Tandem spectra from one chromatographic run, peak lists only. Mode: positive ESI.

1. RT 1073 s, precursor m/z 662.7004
m/z 218.024[78] | 336.142[795] | 337.163[191] | 354.125[116] | 449.242[265] | 495.239[64] | 549.271[999] | 550.285[188] | 551.238[197] | 607.315[96].

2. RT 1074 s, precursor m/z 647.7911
m/z 347.207[150] | 385.250[344] | 441.263[999] | 442.264[278] | 591.313[473] | 592.352[254] | 603.256[502] | 604.258[193] | 629.293[463] | 630.260[151].

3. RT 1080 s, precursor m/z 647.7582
m/z 347.187[199] | 385.243[468] | 441.258[999] | 442.246[237] | 557.308[189] | 591.363[612] | 592.316[257] | 603.252[667] | 604.254[222] | 629.315[554].

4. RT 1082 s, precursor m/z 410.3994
m/z 134.119[65] | 162.106[303] | 162.978[50] | 190.080[645] | 191.055[65] | 283.170[999] | 284.176[186] | 289.100[158] | 391.210[57] | 393.299[35].

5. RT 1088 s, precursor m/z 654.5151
m/z 196.116[778] | 210.136[999] | 211.160[125] | 214.115[471] | 228.090[265] | 427.171[99] | 441.268[357] | 527.286[285] | 541.283[289] | 626.311[207].

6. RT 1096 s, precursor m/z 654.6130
m/z 196.145[943] | 210.161[999] | 214.124[791] | 441.219[516] | 527.301[579] | 541.228[454] | 542.293[210] | 552.728[272] | 553.659[365] | 626.321[307].

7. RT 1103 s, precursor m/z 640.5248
m/z 196.127[999] | 197.191[80] | 214.089[434] | 215.127[103] | 314.142[102] | 427.206[369] | 527.251[413] | 528.288[98] | 529.152[77] | 612.268[199].

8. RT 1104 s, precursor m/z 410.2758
m/z 134.125[78] | 162.108[329] | 190.046[604] | 191.061[78] | 283.162[999] | 284.163[223] | 288.943[123] | 289.162[46] | 391.142[40] | 393.252[45].

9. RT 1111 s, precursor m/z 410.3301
m/z 134.120[102] | 162.100[286] | 190.062[559] | 191.050[57] | 283.174[999] | 284.186[174] | 288.841[115] | 289.088[130] | 336.148[51] | 364.030[40].

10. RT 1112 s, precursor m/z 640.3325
m/z 196.137[999] | 197.133[67] | 214.109[569] | 314.196[74] | 427.226[361] | 527.243[344] | 528.173[76] | 594.658[115] | 612.361[141] | 628.898[60].

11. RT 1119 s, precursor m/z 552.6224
m/z 359.902[122] | 361.890[999] | 362.889[108] | 455.184[129] | 489.693[124] | 491.226[97] | 492.169[178] | 492.549[123] | 523.231[96] | 523.718[112].

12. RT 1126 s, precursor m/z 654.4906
m/z 196.116[934] | 210.117[999] | 214.114[693] | 228.093[212] | 427.267[261] | 441.252[239] | 527.267[246] | 541.268[353] | 552.702[602] | 553.752[603].

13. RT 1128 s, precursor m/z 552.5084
m/z 361.879[999] | 362.888[130] | 491.000[177] | 491.327[144] | 491.818[192] | 492.113[151] | 492.482[117] | 493.991[141] | 523.418[144] | 523.874[187].

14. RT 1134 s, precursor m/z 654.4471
m/z 196.136[551] | 210.157[765] | 214.115[380] | 228.102[186] | 441.249[213] | 527.339[181] | 541.288[236] | 552.742[999] | 553.720[182] | 626.324[149].

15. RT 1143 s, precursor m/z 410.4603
m/z 162.065[291] | 163.070[45] | 190.048[664] | 191.014[89] | 283.145[999] | 284.113[274] | 289.005[257] | 290.167[48] | 391.157[123] | 393.124[48].

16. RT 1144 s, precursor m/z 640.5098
m/z 186.138[114] | 196.107[999] | 197.136[96] | 214.131[502] | 215.112[90] | 314.133[44] | 427.214[245] | 527.234[398] | 528.203[89] | 612.316[185].

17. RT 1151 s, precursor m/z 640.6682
m/z 186.097[82] | 196.098[999] | 197.118[146] | 214.079[454] | 215.098[36] | 427.242[202] | 527.291[389] | 528.222[110] | 612.328[171] | 613.272[43].

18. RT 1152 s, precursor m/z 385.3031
m/z 241.094[110] | 253.172[78] | 255.116[92] | 257.138[118] | 291.206[78] | 309.214[80] | 349.226[222] | 355.219[100] | 367.219[999] | 368.228[186].

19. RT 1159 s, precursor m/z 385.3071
m/z 225.123[93] | 241.128[175] | 253.118[105] | 255.148[93] | 259.151[87] | 309.222[110] | 349.191[193] | 355.200[131] | 367.236[999] | 368.229[254].

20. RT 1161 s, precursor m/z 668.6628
m/z 196.092[156] | 210.119[999] | 211.130[175] | 214.140[246] | 228.139[354] | 441.194[146] | 541.264[343] | 542.236[115] | 555.239[112] | 569.700[164].

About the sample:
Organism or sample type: Fungi
Acquired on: amaZon X
Preparation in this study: Crude extracts of fungal strains in pure culture analysed by UPLC-ESI-MS/MS on an amaZon X ion trap.
Sample: setting: root endosphere isolate; material: crude extract of pure fungal culture; method: UPLC-ESI-MS/MS, amaZon X
Title: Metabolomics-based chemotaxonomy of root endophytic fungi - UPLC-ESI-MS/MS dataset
